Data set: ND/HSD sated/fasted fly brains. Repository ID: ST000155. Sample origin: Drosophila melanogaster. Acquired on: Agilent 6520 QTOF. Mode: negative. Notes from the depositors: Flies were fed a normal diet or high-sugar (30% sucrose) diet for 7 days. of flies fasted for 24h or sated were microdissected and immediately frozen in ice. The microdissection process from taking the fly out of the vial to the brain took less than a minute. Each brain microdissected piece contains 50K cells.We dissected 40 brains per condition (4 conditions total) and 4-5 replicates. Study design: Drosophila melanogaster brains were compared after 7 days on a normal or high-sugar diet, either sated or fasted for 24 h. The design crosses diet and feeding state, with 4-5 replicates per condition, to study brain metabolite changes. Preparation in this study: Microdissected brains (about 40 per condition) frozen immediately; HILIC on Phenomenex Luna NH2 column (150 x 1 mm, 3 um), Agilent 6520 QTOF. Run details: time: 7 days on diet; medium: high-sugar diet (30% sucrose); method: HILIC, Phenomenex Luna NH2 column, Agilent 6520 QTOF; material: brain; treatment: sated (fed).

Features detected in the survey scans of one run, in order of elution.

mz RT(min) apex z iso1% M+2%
270.881 30.94 2.1e3 - - -
212.912 30.94 1.0e3 - - -
165.019 30.96 1.0e3 - - -
579.814 30.98 1.0e3 - - -
656.791 30.98 9.9e2 - - -
374.851 30.98 9.2e2 - - -
156.946 30.99 2.5e3 - - -
358.877 30.99 1.2e3 - - -
330.917 30.99 1.0e3 - - -
399.864 30.99 1.0e3 - - -
364.889 30.99 9.3e2 - - -
958.972 31.03 8.9e2 - - -
176.929 31.04 1.1e3 - - -
177.042 31.06 1.3e3 - - -
285.099 31.09 1.8e3 - - -
417.075 31.09 1.2e3 - - -
254.905 31.11 1.2e3 - - -
314.900 31.11 9.3e2 - - -
155.061 31.11 7.6e2 - - -
285.047 31.13 1.4e3 - - -
580.814 31.13 7.9e2 - - -
253.020 31.14 9.8e2 - - -
435.084 31.16 2.6e3 - - -
711.477 31.16 9.1e2 - - -
434.099 31.16 7.6e2 - - -
247.054 31.18 1.4e3 - - -
458.830 31.19 1.2e3 - - -
311.907 31.19 1.0e3 - - -
209.069 31.19 9.0e2 - - -
1034.989 31.21 8.5e2 - - -
192.903 31.24 1.7e3 - - -
380.905 31.26 9.4e2 - - -
176.929 31.28 1.1e3 - - -
358.881 31.29 1.2e3 - - -
227.201 31.29 8.9e2 - - -
129.092 31.29 8.2e2 - - -
257.925 31.33 1.4e3 - - -
434.976 31.33 7.7e2 - - -
364.891 31.36 8.2e2 - - -
580.814 31.36 8.0e2 1 45 -
270.881 31.38 1.8e3 - - -
247.050 31.38 1.1e3 - - -
233.045 31.39 1.6e3 - - -
314.900 31.39 9.7e2 - - -
259.919 31.39 9.5e2 - - -
311.903 31.41 8.3e2 - - -
288.909 31.43 2.4e3 - - -
380.906 31.49 1.1e3 - - -
253.019 31.51 1.2e3 - - -
287.913 31.53 8.9e2 - - -
314.900 31.53 8.0e2 - - -
212.914 31.56 8.6e2 - - -
235.181 31.61 1.2e3 - - -
710.979 31.63 1.1e3 - - -
413.867 31.63 9.1e2 - - -
577.814 31.63 7.8e2 - - -
260.919 31.73 9.2e2 - - -
380.903 31.74 9.8e2 - - -
196.904 31.74 7.7e2 - - -
579.817 31.74 7.7e2 - - -
416.871 31.74 7.6e2 - - -
710.973 31.76 1.2e3 - - -
354.855 31.76 8.3e2 - - -
439.873 31.78 8.6e2 - - -
312.906 31.81 1.7e3 1 32 -
519.845 31.81 9.0e2 - - -
177.039 31.84 9.9e2 - - -
314.896 31.84 9.6e2 - - -
458.833 31.84 8.9e2 - - -
517.856 31.86 1.1e3 - - -
186.974 31.89 1.3e3 - - -
141.017 31.89 7.5e2 - - -
227.200 31.91 7.8e2 - - -
287.910 31.93 8.5e2 - - -
294.890 31.94 8.5e2 - - -
150.938 31.96 8.5e2 - - -
288.909 31.99 1.7e3 - - -
171.138 31.99 1.5e3 - - -
579.814 32.03 9.1e2 - - -
285.096 32.06 1.6e3 - - -
235.179 32.06 1.0e3 - - -
120.038 32.06 9.1e2 - - -
253.019 32.06 8.4e2 - - -
337.898 32.08 3.4e3 - - -
194.940 32.09 2.6e3 - - -
285.047 32.11 1.5e3 - - -
257.924 32.11 1.4e3 - - -
176.929 32.11 9.5e2 - - -
214.913 32.13 1.2e3 - - -
199.170 32.19 9.6e2 - - -
165.018 32.21 7.6e2 - - -
233.046 32.28 1.4e3 - - -
247.050 32.29 1.2e3 - - -
129.091 32.31 8.5e2 - - -
283.264 32.34 1.6e3 - - -
233.048 32.36 1.2e3 - - -
536.807 32.36 1.1e3 - - -
294.888 32.38 9.3e2 - - -
358.879 32.39 1.2e3 1 33 -
247.053 32.39 1.0e3 - - -
174.059 32.44 7.8e2 - - -
253.020 32.46 9.2e2 - - -
193.054 32.48 1.2e3 - - -
274.882 32.48 1.0e3 - - -
314.899 32.48 8.0e2 - - -
458.834 32.49 8.4e2 - - -
234.923 32.51 1.7e3 - - -
356.994 32.51 9.8e2 - - -
259.920 32.53 1.0e3 - - -
141.015 32.53 9.3e2 - - -
212.912 32.56 1.0e3 - - -
430.834 32.56 9.4e2 - - -
457.830 32.58 1.2e3 - - -
214.913 32.58 1.2e3 - - -
691.976 32.58 1.1e3 - - -
294.892 32.58 9.3e2 - - -
1030.012 32.58 9.1e2 - - -
138.940 32.59 9.8e2 - - -
330.917 32.61 7.7e2 - - -
198.954 32.61 7.6e2 - - -
210.924 32.63 3.1e3 - - -
176.931 32.64 1.1e3 - - -
177.041 32.66 1.3e3 - - -
435.082 32.67 1.3e3 - - -
364.891 32.69 9.0e2 - - -
208.070 32.71 2.5e3 - - -
176.928 32.74 1.0e3 - - -
997.014 32.76 1.3e3 - - -
318.884 32.77 8.8e2 - - -
171.139 32.79 1.6e3 - - -
270.883 32.79 1.3e3 - - -
235.181 32.79 1.1e3 - - -
517.853 32.79 8.4e2 - - -
352.854 32.81 1.4e3 - - -
457.831 32.82 9.5e2 - - -
710.973 32.82 8.8e2 2 71 -
288.909 32.86 1.9e3 - - -
352.857 32.87 1.6e3 1 36 -
364.887 32.87 8.4e2 - - -
356.997 32.91 7.6e2 - - -
880.016 32.92 1.2e3 - - -
120.038 32.92 1.0e3 - - -
270.881 32.97 2.0e3 - - -
435.085 32.99 1.4e3 - - -
253.021 32.99 1.2e3 - - -
458.829 32.99 8.4e2 - - -
287.908 32.99 7.7e2 - - -
227.203 33.01 1.2e3 - - -
234.923 33.06 1.6e3 - - -
199.167 33.06 1.2e3 - - -
1034.989 33.06 8.7e2 - - -
354.854 33.06 8.0e2 - - -
134.973 33.11 9.5e2 - - -
176.931 33.11 8.4e2 - - -
247.054 33.12 1.2e3 - - -
710.472 33.14 1.1e3 - - -
294.889 33.14 9.4e2 - - -
193.053 33.16 1.2e3 - - -
210.925 33.17 3.2e3 - - -
138.938 33.17 9.3e2 - - -
254.906 33.17 9.2e2 - - -
259.923 33.17 9.0e2 - - -
235.184 33.17 7.9e2 - - -
150.934 33.19 1.3e3 - - -
455.831 33.21 7.7e2 - - -
285.099 33.22 1.8e3 - - -
214.912 33.24 1.1e3 - - -
253.019 33.31 9.9e2 - - -
983.995 33.32 1.5e3 - - -
691.975 33.32 1.1e3 - - -
288.907 33.34 1.7e3 - - -
435.081 33.34 1.7e3 1 24 -
710.973 33.34 8.6e2 - - -
356.994 33.36 9.5e2 - - -
358.879 33.39 1.3e3 - - -
177.042 33.42 1.0e3 - - -
247.048 33.47 1.3e3 - - -
283.264 33.51 1.7e3 - - -
235.181 33.52 8.4e2 - - -
233.045 33.54 1.6e3 - - -
177.039 33.56 7.5e2 - - -
288.910 33.57 1.8e3 - - -
199.170 33.57 8.9e2 - - -
233.042 33.59 1.3e3 - - -
186.974 33.61 9.7e2 - - -
294.891 33.61 7.8e2 - - -
210.922 33.64 2.8e3 - - -
518.848 33.66 1.2e3 - - -
150.935 33.66 1.1e3 - - -
254.905 33.67 9.6e2 - - -
174.061 33.69 8.9e2 - - -
314.905 33.69 7.5e2 - - -
412.823 33.72 1.2e3 - - -
199.173 33.72 7.6e2 - - -
270.881 33.74 1.7e3 - - -
968.997 33.74 7.9e2 - - -
311.905 33.77 7.7e2 - - -
176.930 33.79 9.1e2 - - -
234.923 33.86 1.4e3 - - -
578.816 33.86 1.0e3 1 38 35
134.973 33.86 9.2e2 - - -
120.038 33.86 8.8e2 - - -
196.904 33.87 8.2e2 - - -
156.947 33.89 2.1e3 - - -
352.858 33.89 1.3e3 - - -
192.905 33.91 1.3e3 - - -
710.474 33.92 1.0e3 - - -
958.974 33.92 8.3e2 - - -
254.905 33.94 9.2e2 - - -
176.980 33.96 8.2e2 - - -
212.914 34.02 1.0e3 - - -
247.053 34.06 1.2e3 - - -
294.891 34.06 8.8e2 - - -
398.861 34.07 1.5e3 - - -
318.888 34.09 9.7e2 - - -
414.871 34.12 1.6e3 1 38 -
285.048 34.12 1.3e3 - - -
214.911 34.12 1.0e3 - - -
287.911 34.12 9.1e2 - - -
138.940 34.17 1.2e3 - - -
293.891 34.19 1.1e3 - - -
356.994 34.19 8.7e2 - - -
214.914 34.27 8.9e2 - - -
212.912 34.29 8.4e2 - - -
274.880 34.31 9.2e2 - - -
212.074 34.31 8.2e2 - - -
457.832 34.31 7.8e2 - - -
177.039 34.34 1.0e3 - - -
247.053 34.39 1.3e3 - - -
435.085 34.39 8.7e2 - - -
310.901 34.41 1.8e3 - - -
285.046 34.44 1.2e3 - - -
352.856 34.49 1.3e3 - - -
476.839 34.52 1.3e3 - - -
214.911 34.52 9.6e2 - - -
274.880 34.52 9.0e2 - - -
247.048 34.54 1.4e3 - - -
193.054 34.54 1.1e3 - - -
134.974 34.54 8.6e2 - - -
199.170 34.56 1.1e3 - - -
435.086 34.56 1.1e3 1 39 -
227.201 34.57 7.7e2 - - -
209.067 34.59 8.2e2 - - -
234.925 34.61 1.2e3 - - -
177.043 34.71 1.0e3 - - -
274.884 34.71 9.9e2 - - -
417.073 34.71 9.1e2 - - -
253.018 34.74 8.1e2 - - -
212.074 34.74 8.0e2 - - -
212.915 34.76 7.8e2 - - -
285.048 34.81 1.0e3 - - -
358.879 34.82 1.1e3 - - -
435.083 34.87 1.3e3 - - -
287.913 34.87 8.3e2 - - -
247.052 34.91 1.4e3 - - -
293.889 34.91 8.1e2 - - -
247.048 34.94 1.2e3 - - -
710.474 34.94 9.4e2 - - -
259.920 34.97 1.1e3 - - -
370.869 34.97 9.8e2 - - -
352.855 34.99 1.0e3 - - -
440.872 34.99 9.1e2 - - -
287.910 35.06 9.1e2 - - -
285.048 35.09 1.2e3 - - -
578.810 35.09 7.6e2 - - -
473.848 35.14 9.4e2 - - -
186.972 35.16 8.0e2 - - -
417.072 35.19 8.4e2 - - -
150.934 35.26 1.1e3 - - -
214.910 35.27 1.0e3 - - -
255.233 35.29 3.1e3 - - -
475.841 35.31 1.3e3 - - -
152.932 35.31 1.0e3 - - -
247.049 35.32 1.3e3 - - -
134.974 35.32 1.0e3 - - -
257.924 35.32 9.4e2 - - -
274.880 35.34 1.3e3 - - -
150.936 35.34 1.1e3 - - -
176.929 35.41 1.1e3 - - -
209.067 35.41 8.2e2 - - -
352.856 35.42 1.2e3 - - -
253.020 35.42 8.3e2 - - -
723.982 35.42 7.6e2 - - -
115.076 35.44 1.3e3 - - -
177.040 35.44 1.3e3 - - -
233.045 35.46 1.7e3 - - -
293.891 35.47 9.6e2 - - -
186.971 35.47 8.3e2 - - -
370.866 35.49 8.9e2 - - -
129.091 35.52 9.3e2 - - -
440.872 35.52 8.7e2 - - -
193.054 35.57 1.2e3 - - -
723.480 35.57 8.8e2 - - -
247.049 35.59 1.3e3 - - -
254.904 35.59 8.6e2 - - -
122.969 35.62 8.7e2 - - -
256.238 35.66 7.7e2 - - -
176.929 35.67 9.7e2 - - -
156.949 35.72 1.6e3 - - -
186.973 35.74 1.0e3 - - -
233.924 35.76 1.8e3 - - -
192.900 35.77 1.2e3 - - -
318.886 35.81 7.8e2 - - -
254.905 35.89 9.2e2 - - -
247.048 35.91 1.6e3 - - -
138.940 35.91 1.0e3 - - -
259.921 35.94 9.2e2 - - -
152.931 35.99 7.7e2 - - -
156.949 36.01 1.6e3 - - -
352.859 36.01 1.0e3 - - -
337.900 36.02 1.8e3 - - -
199.169 36.02 8.0e2 - - -
435.086 36.04 9.9e2 - - -
198.955 36.04 8.6e2 - - -
440.870 36.09 8.2e2 - - -
312.905 36.12 1.2e3 - - -
337.897 36.16 1.8e3 - - -
214.913 36.17 8.8e2 - - -
233.045 36.19 1.7e3 - - -
177.040 36.19 1.3e3 - - -
412.823 36.19 8.0e2 - - -
212.074 36.19 7.8e2 - - -
233.924 36.26 1.8e3 - - -
254.907 36.26 7.9e2 - - -
358.876 36.29 8.6e2 - - -
283.266 36.32 1.5e3 - - -
150.935 36.32 1.0e3 - - -
210.922 36.34 2.8e3 - - -
364.891 36.34 8.2e2 - - -
397.864 36.37 1.2e3 - - -
247.053 36.39 1.3e3 - - -
1034.991 36.44 9.9e2 - - -
210.925 36.46 2.5e3 - - -
199.168 36.46 9.4e2 - - -
254.904 36.54 9.3e2 - - -
177.044 36.59 9.4e2 - - -
209.070 36.71 9.4e2 - - -
310.900 36.72 1.5e3 - - -
120.038 36.82 1.1e3 - - -
310.903 36.89 1.2e3 - - -
137.935 36.89 7.6e2 - - -
